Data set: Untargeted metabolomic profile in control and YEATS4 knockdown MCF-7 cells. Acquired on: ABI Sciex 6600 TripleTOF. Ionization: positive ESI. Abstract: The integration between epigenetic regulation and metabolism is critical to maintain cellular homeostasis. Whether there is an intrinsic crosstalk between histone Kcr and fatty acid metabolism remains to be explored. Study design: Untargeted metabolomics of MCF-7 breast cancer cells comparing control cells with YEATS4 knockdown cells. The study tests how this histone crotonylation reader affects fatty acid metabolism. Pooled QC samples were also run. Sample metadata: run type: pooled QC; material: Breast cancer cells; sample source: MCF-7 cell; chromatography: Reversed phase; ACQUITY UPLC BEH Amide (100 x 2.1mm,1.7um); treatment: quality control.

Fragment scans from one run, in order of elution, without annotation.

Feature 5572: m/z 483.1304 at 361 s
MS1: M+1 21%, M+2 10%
483.124 | 100
116.021 | 6
182.088 | 6
296.074 | 6
104.111 | 3
136.033 | 3
141.858 | 3
147.068 | 3
147.190 | 3
164.862 | 3

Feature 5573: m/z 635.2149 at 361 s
191.044 | 100
467.155 | 24
483.127 | 24
635.220 | 14
280.105 | 10
281.103 | 10
312.130 | 10
448.167 | 10
104.114 | 5
135.167 | 5

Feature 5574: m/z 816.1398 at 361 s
86.100 | 100
72.083 | 80
615.369 | 80
563.005 | 60
642.378 | 60
751.948 | 60
752.442 | 60
808.998 | 60
120.081 | 40
157.103 | 40

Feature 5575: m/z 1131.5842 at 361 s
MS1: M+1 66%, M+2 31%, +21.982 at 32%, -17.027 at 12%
984.514 | 100
871.433 | 95
963.557 | 72
758.352 | 54
922.555 | 54
963.047 | 54
1076.138 | 54
502.866 | 36
615.031 | 36
701.317 | 36

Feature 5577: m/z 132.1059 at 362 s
68.052 | 100
44.053 | 90
86.062 | 78
41.041 | 74
69.071 | 70
79.057 | 29
43.032 | 20
58.067 | 20
62.931 | 12
73.068 | 12

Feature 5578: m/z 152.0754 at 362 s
107.076 | 100
134.071 | 40
152.078 | 40
45.943 | 20
56.043 | 20
58.074 | 20
68.050 | 20
77.037 | 20
86.068 | 20
106.070 | 20

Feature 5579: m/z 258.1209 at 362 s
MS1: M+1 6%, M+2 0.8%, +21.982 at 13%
104.111 | 100
125.005 | 35
86.099 | 26
184.081 | 11
60.083 | 7
166.068 | 6

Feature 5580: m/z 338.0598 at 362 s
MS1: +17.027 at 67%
104.109 | 100
125.005 | 35
86.099 | 23
184.083 | 16
166.068 | 7
60.083 | 5

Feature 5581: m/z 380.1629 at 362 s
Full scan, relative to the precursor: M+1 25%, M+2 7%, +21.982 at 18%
234.090 | 100
131.053 | 74
162.026 | 65
130.053 | 55
148.082 | 19
216.074 | 18
84.047 | 18
113.045 | 13
116.018 | 11
305.138 | 11

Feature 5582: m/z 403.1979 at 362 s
265.112 | 100
283.119 | 100
162.024 | 60
185.107 | 60
234.098 | 60
249.141 | 60
367.124 | 60
86.098 | 40
104.114 | 40
146.123 | 40

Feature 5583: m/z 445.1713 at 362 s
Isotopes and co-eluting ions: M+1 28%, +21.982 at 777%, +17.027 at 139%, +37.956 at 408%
104.109 | 100
280.101 | 71
221.027 | 43
361.023 | 43
385.064 | 29
55.995 | 14
61.024 | 14
86.026 | 14
93.877 | 14
147.066 | 14

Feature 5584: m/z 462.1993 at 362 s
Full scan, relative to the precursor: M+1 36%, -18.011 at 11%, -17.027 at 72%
341.030 | 100
133.054 | 80
97.030 | 75
115.041 | 53
295.115 | 53
402.992 | 53
163.063 | 32
211.067 | 32
229.081 | 32
259.090 | 32

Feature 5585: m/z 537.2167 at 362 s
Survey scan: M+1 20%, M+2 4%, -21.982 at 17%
280.103 | 100
104.109 | 10
221.027 | 8

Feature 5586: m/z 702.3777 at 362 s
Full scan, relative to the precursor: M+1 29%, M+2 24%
280.103 | 100
537.217 | 8
221.027 | 7
104.108 | 6

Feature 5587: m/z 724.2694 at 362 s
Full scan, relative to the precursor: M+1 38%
280.101 | 100
104.111 | 11
537.227 | 6
702.378 | 6
221.029 | 4
296.083 | 4
376.211 | 4
467.143 | 4
642.688 | 4
724.264 | 4

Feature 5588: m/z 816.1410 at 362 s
86.098 | 100
280.096 | 40
451.284 | 40
72.083 | 30
615.024 | 30
653.058 | 30
686.402 | 30
766.781 | 30
800.478 | 30
44.050 | 20

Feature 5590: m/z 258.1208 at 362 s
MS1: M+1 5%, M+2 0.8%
104.117 | 100
125.005 | 55
86.100 | 37
184.081 | 18
60.084 | 12
166.070 | 11
98.987 | 4

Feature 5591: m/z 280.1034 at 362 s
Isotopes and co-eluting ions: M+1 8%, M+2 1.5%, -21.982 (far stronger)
104.109 | 100
221.028 | 63
86.099 | 30
125.005 | 18
184.081 | 8
60.083 | 6
166.068 | 6

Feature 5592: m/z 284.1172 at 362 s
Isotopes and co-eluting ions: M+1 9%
86.098 | 100
125.002 | 58
221.028 | 51
166.068 | 50
104.111 | 37
266.107 | 24
101.041 | 23
207.026 | 22
184.079 | 16
284.118 | 15

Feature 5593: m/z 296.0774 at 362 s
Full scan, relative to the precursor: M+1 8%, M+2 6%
104.109 | 100
86.098 | 38
236.999 | 5

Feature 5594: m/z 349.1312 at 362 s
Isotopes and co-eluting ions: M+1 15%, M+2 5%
171.081 | 100
142.036 | 99
130.052 | 56
84.046 | 50
170.035 | 38
245.065 | 22
76.022 | 18
126.058 | 12
199.060 | 10
227.058 | 10

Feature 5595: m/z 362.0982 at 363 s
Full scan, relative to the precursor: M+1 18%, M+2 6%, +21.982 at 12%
86.099 | 100
285.012 | 60
362.098 | 53
344.084 | 51
266.999 | 37
166.068 | 36
104.109 | 34
266.107 | 33
184.077 | 31
125.003 | 22

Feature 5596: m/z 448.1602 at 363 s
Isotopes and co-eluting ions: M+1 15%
280.101 | 100
221.025 | 50
104.108 | 29
86.098 | 17
362.106 | 7
344.086 | 6
285.007 | 6
166.068 | 5
125.002 | 4
184.077 | 4

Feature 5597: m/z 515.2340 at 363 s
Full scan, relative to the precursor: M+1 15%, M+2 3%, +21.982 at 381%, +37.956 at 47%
258.121 | 100
104.111 | 20

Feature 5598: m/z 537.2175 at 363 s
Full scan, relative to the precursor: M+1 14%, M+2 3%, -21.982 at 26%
280.103 | 100
104.109 | 13
221.028 | 8

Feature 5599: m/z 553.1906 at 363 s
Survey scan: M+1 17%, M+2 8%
296.079 | 100
280.105 | 28
104.109 | 12
236.999 | 7

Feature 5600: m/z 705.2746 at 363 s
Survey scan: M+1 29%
448.158 | 100
296.076 | 100
705.276 | 74
537.217 | 60
280.101 | 60
104.109 | 23
361.216 | 7
545.185 | 6
456.101 | 6
237.001 | 6

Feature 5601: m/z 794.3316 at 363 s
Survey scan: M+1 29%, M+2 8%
794.332 | 100
537.217 | 73
280.101 | 7

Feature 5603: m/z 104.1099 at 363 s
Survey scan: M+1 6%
60.083 | 100
58.067 | 65
44.051 | 32
45.037 | 26
104.111 | 14
59.074 | 8

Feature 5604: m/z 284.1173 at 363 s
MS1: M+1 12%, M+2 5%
86.098 | 100
125.003 | 77
166.068 | 43
101.044 | 34
266.107 | 29
207.026 | 26
184.077 | 22
284.116 | 21
104.114 | 12
60.081 | 9

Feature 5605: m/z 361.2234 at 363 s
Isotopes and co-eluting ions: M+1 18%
104.109 | 100
86.099 | 16
343.086 | 8
166.065 | 7
266.008 | 6
284.012 | 6
227.983 | 4

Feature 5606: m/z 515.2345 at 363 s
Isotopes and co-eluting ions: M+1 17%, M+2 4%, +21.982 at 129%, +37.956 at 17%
258.121 | 100
104.111 | 21

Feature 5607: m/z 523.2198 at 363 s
258.121 | 100
104.109 | 14
310.130 | 9
523.215 | 7
464.144 | 6

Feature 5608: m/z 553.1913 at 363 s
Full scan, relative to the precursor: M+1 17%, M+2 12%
296.076 | 100
104.109 | 11
237.001 | 6

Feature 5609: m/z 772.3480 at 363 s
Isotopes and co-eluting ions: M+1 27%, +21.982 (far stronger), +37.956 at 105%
515.232 | 100
258.121 | 13
296.074 | 6

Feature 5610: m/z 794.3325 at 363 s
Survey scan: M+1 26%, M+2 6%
794.332 | 100
537.217 | 75
280.103 | 8

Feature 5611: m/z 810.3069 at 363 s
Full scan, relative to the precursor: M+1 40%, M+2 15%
553.191 | 100
794.336 | 98
537.217 | 91
810.310 | 45
296.076 | 40
280.103 | 10

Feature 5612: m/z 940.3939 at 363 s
794.320 | 100
553.188 | 62
810.302 | 41
940.399 | 29
296.074 | 28
802.333 | 6
683.266 | 5
735.256 | 5

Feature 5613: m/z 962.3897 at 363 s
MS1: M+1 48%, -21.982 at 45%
962.389 | 100
705.276 | 54
794.328 | 25
537.208 | 6
940.412 | 4
448.164 | 3
713.233 | 2
802.321 | 2

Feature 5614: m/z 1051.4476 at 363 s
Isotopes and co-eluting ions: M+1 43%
1051.442 | 100
794.332 | 53

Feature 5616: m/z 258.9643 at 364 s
105.114 | 100
104.111 | 51
125.006 | 41
87.102 | 20
86.100 | 13
185.086 | 12
126.009 | 11
60.084 | 7
184.083 | 6
167.071 | 5

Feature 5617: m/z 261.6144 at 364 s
105.114 | 100
104.111 | 81
86.099 | 61
125.006 | 56
166.070 | 22
126.006 | 19
184.079 | 17
87.103 | 14
185.084 | 14
71.075 | 12

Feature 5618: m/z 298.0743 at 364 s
104.112 | 100
40.962 | 90
86.100 | 51
239.003 | 16
125.005 | 10
163.065 | 10
166.070 | 10
207.036 | 10
266.106 | 10
56.050 | 5

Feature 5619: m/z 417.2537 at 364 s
160.138 | 100
60.082 | 7

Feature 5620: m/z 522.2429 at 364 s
258.118 | 100
463.145 | 42
309.130 | 41
104.109 | 40
160.138 | 39
265.117 | 35
122.075 | 31
240.112 | 15
368.215 | 12
144.050 | 9

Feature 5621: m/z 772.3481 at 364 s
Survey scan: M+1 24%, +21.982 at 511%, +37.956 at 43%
515.238 | 100
258.120 | 13

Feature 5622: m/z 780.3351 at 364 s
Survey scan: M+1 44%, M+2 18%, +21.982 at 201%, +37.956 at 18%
515.235 | 100
523.228 | 18
258.120 | 15

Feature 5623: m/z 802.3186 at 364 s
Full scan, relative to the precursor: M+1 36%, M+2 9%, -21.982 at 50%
802.317 | 100
545.208 | 64
794.324 | 46
296.079 | 45
553.201 | 36
537.230 | 23
523.222 | 17
795.358 | 10
486.109 | 8
554.200 | 8

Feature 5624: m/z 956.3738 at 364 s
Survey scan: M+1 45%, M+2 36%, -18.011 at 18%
956.377 | 100
699.250 | 17
810.290 | 15
802.317 | 13
751.221 | 10
537.214 | 10
794.324 | 10
707.199 | 6
104.109 | 4
296.067 | 4

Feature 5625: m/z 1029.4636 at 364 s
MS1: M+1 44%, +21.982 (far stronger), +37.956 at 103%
515.232 | 100
1029.456 | 98
772.356 | 62
956.386 | 9
258.116 | 4

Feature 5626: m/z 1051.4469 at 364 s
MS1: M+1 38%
1051.450 | 100
794.332 | 54

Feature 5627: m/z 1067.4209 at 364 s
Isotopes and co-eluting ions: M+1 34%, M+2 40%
1051.455 | 100
794.339 | 61
1067.424 | 24
810.310 | 21

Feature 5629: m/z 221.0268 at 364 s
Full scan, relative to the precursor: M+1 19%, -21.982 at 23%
124.014 | 100
104.111 | 67
125.003 | 67
187.100 | 67
71.025 | 33
86.994 | 33
98.957 | 33
114.002 | 33
121.974 | 33
140.008 | 33

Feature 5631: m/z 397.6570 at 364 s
104.109 | 100
258.118 | 15
72.081 | 5
184.079 | 5
280.084 | 5
60.081 | 4
86.101 | 4
221.027 | 4
232.090 | 4
240.118 | 4

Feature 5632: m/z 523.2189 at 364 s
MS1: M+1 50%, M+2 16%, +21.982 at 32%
310.134 | 100
523.218 | 90
464.150 | 68
266.106 | 40
240.108 | 31
104.108 | 21
86.096 | 20
369.211 | 18
258.118 | 14
259.124 | 5

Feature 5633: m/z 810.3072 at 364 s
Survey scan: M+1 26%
553.191 | 100
810.306 | 41
296.076 | 37

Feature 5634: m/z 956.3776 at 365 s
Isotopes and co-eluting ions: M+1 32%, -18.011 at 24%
956.373 | 100
553.188 | 52
810.310 | 33
296.074 | 18
699.261 | 12
537.230 | 9
751.217 | 7
794.343 | 4
361.218 | 4
707.177 | 3

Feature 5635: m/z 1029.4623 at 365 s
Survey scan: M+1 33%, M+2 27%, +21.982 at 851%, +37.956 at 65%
515.232 | 100
1029.456 | 95
772.348 | 77
956.386 | 7
258.123 | 5

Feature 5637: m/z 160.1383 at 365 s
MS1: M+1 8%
55.057 | 100
60.083 | 62
83.053 | 31
101.063 | 27
59.050 | 24
43.020 | 7
58.068 | 6
160.142 | 5

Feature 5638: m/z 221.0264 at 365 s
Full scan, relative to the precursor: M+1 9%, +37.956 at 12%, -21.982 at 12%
55.056 | 100
83.051 | 94
124.011 | 57
60.084 | 46
101.062 | 34
53.042 | 23
58.067 | 23
59.051 | 23
114.000 | 23
125.011 | 23

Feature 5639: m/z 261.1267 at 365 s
104.111 | 100
105.114 | 76
86.098 | 55
125.005 | 44
87.101 | 39
127.008 | 28
106.115 | 20
185.078 | 16
107.121 | 13
60.084 | 12

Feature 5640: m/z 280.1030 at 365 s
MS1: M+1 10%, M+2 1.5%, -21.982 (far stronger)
221.028 | 100
104.109 | 84
86.099 | 32

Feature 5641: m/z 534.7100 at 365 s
104.111 | 100
221.030 | 72
86.099 | 26
277.098 | 5
105.111 | 5

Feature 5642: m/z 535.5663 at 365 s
104.112 | 100
281.064 | 34
147.071 | 26
105.114 | 17
221.090 | 17
258.118 | 17
280.103 | 17
406.156 | 17
415.055 | 17
65.083 | 9

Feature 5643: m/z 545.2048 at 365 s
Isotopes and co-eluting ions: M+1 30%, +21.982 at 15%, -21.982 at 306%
296.074 | 100
104.108 | 87
486.134 | 52
280.110 | 50
427.054 | 42
537.224 | 26
237.004 | 20
86.099 | 18
545.201 | 16
221.030 | 7

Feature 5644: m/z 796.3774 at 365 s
539.223 | 100
537.218 | 47
538.228 | 43
280.103 | 20
281.108 | 11
104.111 | 8
282.108 | 7

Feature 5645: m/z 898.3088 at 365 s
796.321 | 100
802.309 | 97
539.226 | 48
898.309 | 37
641.189 | 36
545.201 | 31
537.214 | 28
538.231 | 22
104.109 | 6
272.126 | 6

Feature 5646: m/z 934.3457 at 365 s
934.349 | 100
677.233 | 55
802.337 | 48
537.204 | 25
794.356 | 25
898.305 | 25
515.248 | 17
545.208 | 17
641.178 | 17
810.306 | 17

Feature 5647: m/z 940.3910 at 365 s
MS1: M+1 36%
794.324 | 100
940.390 | 35
735.240 | 12
683.281 | 5
934.341 | 4

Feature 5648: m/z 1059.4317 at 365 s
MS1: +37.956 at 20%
1059.418 | 100
794.328 | 87
802.321 | 64
940.425 | 23
1051.437 | 17
735.233 | 12
810.314 | 12
1052.431 | 12
140.077 | 6
209.950 | 6

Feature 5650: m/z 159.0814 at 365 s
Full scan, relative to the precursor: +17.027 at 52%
70.068 | 100
113.076 | 9

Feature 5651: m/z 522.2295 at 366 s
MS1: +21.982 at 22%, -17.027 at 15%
258.118 | 100
309.138 | 71
265.124 | 66
122.075 | 57
522.226 | 50
104.109 | 39
463.148 | 38
70.069 | 17
86.103 | 17
240.108 | 17

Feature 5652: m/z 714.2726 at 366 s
280.103 | 100
457.161 | 96
537.214 | 58
104.109 | 46
258.121 | 46
522.219 | 35
539.226 | 35
221.023 | 23
309.135 | 23
361.229 | 23

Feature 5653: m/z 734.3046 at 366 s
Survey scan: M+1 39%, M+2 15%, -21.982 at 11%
537.221 | 100
280.103 | 52
734.311 | 29
477.184 | 18
104.111 | 8

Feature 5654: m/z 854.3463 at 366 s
794.328 | 100
537.227 | 72
280.103 | 35
477.187 | 30
734.303 | 29
104.109 | 24
545.169 | 18
296.089 | 12
361.219 | 12
538.218 | 12

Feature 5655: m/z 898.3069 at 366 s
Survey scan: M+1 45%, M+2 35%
802.313 | 100
545.205 | 34
641.193 | 32
898.318 | 30
384.078 | 10
537.211 | 10
794.312 | 8
104.109 | 5
280.115 | 5
605.156 | 5

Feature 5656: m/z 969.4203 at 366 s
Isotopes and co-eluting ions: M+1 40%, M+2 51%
794.320 | 100
969.434 | 70
712.306 | 9
735.233 | 6
802.301 | 6

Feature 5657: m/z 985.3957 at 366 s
985.405 | 100
794.328 | 14
969.417 | 8
728.276 | 8
751.225 | 7
810.306 | 7
707.199 | 4
104.109 | 3
165.123 | 3
258.109 | 3

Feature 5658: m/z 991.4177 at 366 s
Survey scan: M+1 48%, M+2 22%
991.423 | 100
794.332 | 90
734.311 | 36
537.224 | 11
985.405 | 4

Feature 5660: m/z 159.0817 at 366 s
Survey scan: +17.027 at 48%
70.068 | 100
113.075 | 6

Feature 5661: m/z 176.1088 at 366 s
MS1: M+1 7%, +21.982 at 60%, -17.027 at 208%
70.068 | 100
113.075 | 11

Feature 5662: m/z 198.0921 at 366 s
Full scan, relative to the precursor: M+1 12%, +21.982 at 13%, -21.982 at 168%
70.067 | 100
113.073 | 22
98.978 | 5

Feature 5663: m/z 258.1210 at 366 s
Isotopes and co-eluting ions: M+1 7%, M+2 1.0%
104.115 | 100
125.005 | 68
86.099 | 44
184.081 | 24
60.083 | 16
166.068 | 11
98.987 | 4

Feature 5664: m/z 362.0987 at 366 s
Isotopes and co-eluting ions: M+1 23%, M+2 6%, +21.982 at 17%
104.111 | 100
86.099 | 35
125.003 | 30
184.079 | 14
166.068 | 13
344.086 | 9
60.083 | 8
285.012 | 7
362.095 | 5
266.109 | 5

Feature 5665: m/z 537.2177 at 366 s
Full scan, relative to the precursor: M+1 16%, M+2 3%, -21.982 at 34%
280.103 | 100
104.111 | 11
221.027 | 9

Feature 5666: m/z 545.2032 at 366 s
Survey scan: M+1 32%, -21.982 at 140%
280.105 | 100
104.109 | 9
221.025 | 8
537.224 | 6

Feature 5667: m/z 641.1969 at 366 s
384.078 | 100
545.201 | 38
280.108 | 30
486.134 | 17
104.108 | 14
325.007 | 12
427.060 | 9
641.199 | 9
258.116 | 7
369.208 | 5

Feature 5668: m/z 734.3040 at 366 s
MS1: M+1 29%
537.217 | 100
280.105 | 40
734.299 | 32
477.190 | 19
104.109 | 13

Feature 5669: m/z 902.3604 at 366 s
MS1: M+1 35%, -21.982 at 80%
537.217 | 100
902.353 | 45
705.272 | 39
280.105 | 37
477.196 | 33
734.299 | 23
104.108 | 11
448.155 | 8
645.252 | 8
361.237 | 5

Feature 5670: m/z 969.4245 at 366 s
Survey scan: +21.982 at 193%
794.331 | 100
969.421 | 77
705.268 | 20
902.395 | 20
735.248 | 15
104.111 | 10
280.103 | 10
537.204 | 10
712.340 | 10
791.842 | 10

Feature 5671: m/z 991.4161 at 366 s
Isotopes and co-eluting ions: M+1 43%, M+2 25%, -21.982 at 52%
794.339 | 100
991.427 | 98
734.292 | 37
537.224 | 12
104.108 | 9
969.430 | 9
300.845 | 6
423.275 | 6

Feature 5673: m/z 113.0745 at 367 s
70.069 | 100
41.040 | 35
42.038 | 18
43.057 | 18
68.053 | 18
71.947 | 18
81.063 | 18
96.069 | 18
44.017 | 15
50.934 | 15

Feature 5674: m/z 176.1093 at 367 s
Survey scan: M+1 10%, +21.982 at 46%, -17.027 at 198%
70.068 | 100
113.075 | 12

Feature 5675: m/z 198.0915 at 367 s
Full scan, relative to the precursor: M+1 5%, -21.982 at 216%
70.067 | 100
113.073 | 30
153.069 | 8
98.978 | 5

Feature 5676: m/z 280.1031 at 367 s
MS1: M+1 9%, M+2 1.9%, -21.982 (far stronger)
221.025 | 100
104.111 | 81
86.100 | 27

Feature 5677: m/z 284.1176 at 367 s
86.099 | 100
221.027 | 63
104.111 | 58
125.003 | 56
166.070 | 43
184.081 | 32
266.102 | 31
101.044 | 30
207.036 | 21
284.121 | 13

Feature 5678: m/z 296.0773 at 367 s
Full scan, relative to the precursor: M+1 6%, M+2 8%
104.109 | 100
86.099 | 34
237.004 | 5

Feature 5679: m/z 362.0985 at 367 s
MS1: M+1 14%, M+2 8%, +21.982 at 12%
86.099 | 100
344.086 | 48
285.014 | 46
104.109 | 31
166.067 | 31
266.106 | 30
266.999 | 27
184.081 | 21
125.003 | 18
179.022 | 17

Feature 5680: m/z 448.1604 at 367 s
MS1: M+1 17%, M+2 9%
280.103 | 100
221.027 | 34
104.109 | 33
86.099 | 8
362.100 | 7
191.045 | 4

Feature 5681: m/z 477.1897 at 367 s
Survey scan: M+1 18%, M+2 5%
280.101 | 100
221.027 | 37
104.109 | 26

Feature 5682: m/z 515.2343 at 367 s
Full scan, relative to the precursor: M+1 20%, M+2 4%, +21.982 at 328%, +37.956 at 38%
258.123 | 100
104.109 | 28
280.101 | 4

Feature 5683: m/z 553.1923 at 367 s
296.079 | 100
104.111 | 16
258.120 | 11
237.004 | 9

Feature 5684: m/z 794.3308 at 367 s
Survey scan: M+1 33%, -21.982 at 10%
794.328 | 100
537.217 | 95
296.079 | 50
280.103 | 15
104.111 | 9
272.138 | 5

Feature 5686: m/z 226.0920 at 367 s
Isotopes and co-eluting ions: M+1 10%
86.100 | 100
125.006 | 60
167.015 | 45
166.074 | 34
71.074 | 20
124.012 | 15
104.112 | 12
98.986 | 10
122.992 | 10
96.014 | 7

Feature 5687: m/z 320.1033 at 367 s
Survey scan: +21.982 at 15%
88.024 | 100
114.057 | 71
76.024 | 56
162.026 | 48
142.053 | 47
84.046 | 29
191.054 | 22
68.053 | 14
144.018 | 14
59.000 | 10

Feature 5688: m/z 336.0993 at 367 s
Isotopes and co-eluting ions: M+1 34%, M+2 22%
184.969 | 100
104.107 | 69
86.096 | 51
202.985 | 36
60.083 | 11
262.062 | 11
336.101 | 11
71.075 | 7
88.024 | 7
135.018 | 7

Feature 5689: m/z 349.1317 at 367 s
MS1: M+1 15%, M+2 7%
171.081 | 100
142.034 | 64
84.047 | 62
170.034 | 47
130.055 | 45
245.070 | 25
76.022 | 10
162.024 | 8
227.058 | 7
291.070 | 6

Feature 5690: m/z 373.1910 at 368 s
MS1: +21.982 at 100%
198.092 | 100
181.064 | 9
171.084 | 9
153.069 | 7
138.061 | 6
155.089 | 6
170.031 | 6

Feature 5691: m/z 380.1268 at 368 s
148.046 | 100
233.067 | 98
162.033 | 37
130.053 | 29
84.047 | 27
76.024 | 24
179.054 | 20
234.090 | 20
131.058 | 16
198.092 | 16

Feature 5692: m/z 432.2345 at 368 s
258.123 | 100
104.109 | 51
220.069 | 31
233.061 | 31
72.080 | 20
148.048 | 20
175.126 | 20
221.027 | 20
272.288 | 20
280.096 | 20

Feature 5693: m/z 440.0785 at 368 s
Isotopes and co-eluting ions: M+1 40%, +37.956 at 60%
286.069 | 100
422.067 | 43
86.099 | 22
104.109 | 22
166.068 | 22
240.101 | 22
265.105 | 22
266.104 | 22
344.981 | 22
362.983 | 22

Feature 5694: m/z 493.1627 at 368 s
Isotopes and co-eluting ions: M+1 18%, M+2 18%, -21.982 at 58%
296.076 | 100
237.001 | 39
104.107 | 33
280.101 | 20
221.023 | 10

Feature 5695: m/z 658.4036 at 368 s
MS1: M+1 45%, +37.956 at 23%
658.405 | 100
244.177 | 18
296.079 | 13
280.103 | 8
72.081 | 6
258.114 | 6
302.153 | 6
310.176 | 6
456.335 | 6
504.297 | 6

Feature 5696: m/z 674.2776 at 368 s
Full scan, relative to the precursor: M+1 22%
280.103 | 100
477.196 | 79
658.405 | 24
504.310 | 11
674.277 | 11
104.114 | 7
220.067 | 7
244.173 | 7
258.125 | 7
396.076 | 7

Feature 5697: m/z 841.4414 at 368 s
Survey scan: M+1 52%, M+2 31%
841.439 | 100
220.086 | 1
280.110 | 1
477.180 | 1
838.812 | 1

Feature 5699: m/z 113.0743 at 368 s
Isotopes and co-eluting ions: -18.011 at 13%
70.071 | 100
43.056 | 50
42.038 | 25
53.045 | 25
56.037 | 25
68.049 | 25
69.045 | 25
79.031 | 25
80.053 | 25
81.059 | 25

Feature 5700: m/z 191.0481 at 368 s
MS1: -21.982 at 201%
84.047 | 100
62.983 | 67
78.990 | 67
148.113 | 67
175.093 | 67
41.039 | 33
44.051 | 33
45.046 | 33
57.047 | 33
70.030 | 33

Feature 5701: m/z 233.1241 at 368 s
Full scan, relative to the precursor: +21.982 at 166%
72.083 | 100
55.055 | 24
73.029 | 15
84.048 | 10
132.016 | 10
74.023 | 5
83.060 | 5
86.009 | 5
88.046 | 5
95.053 | 5
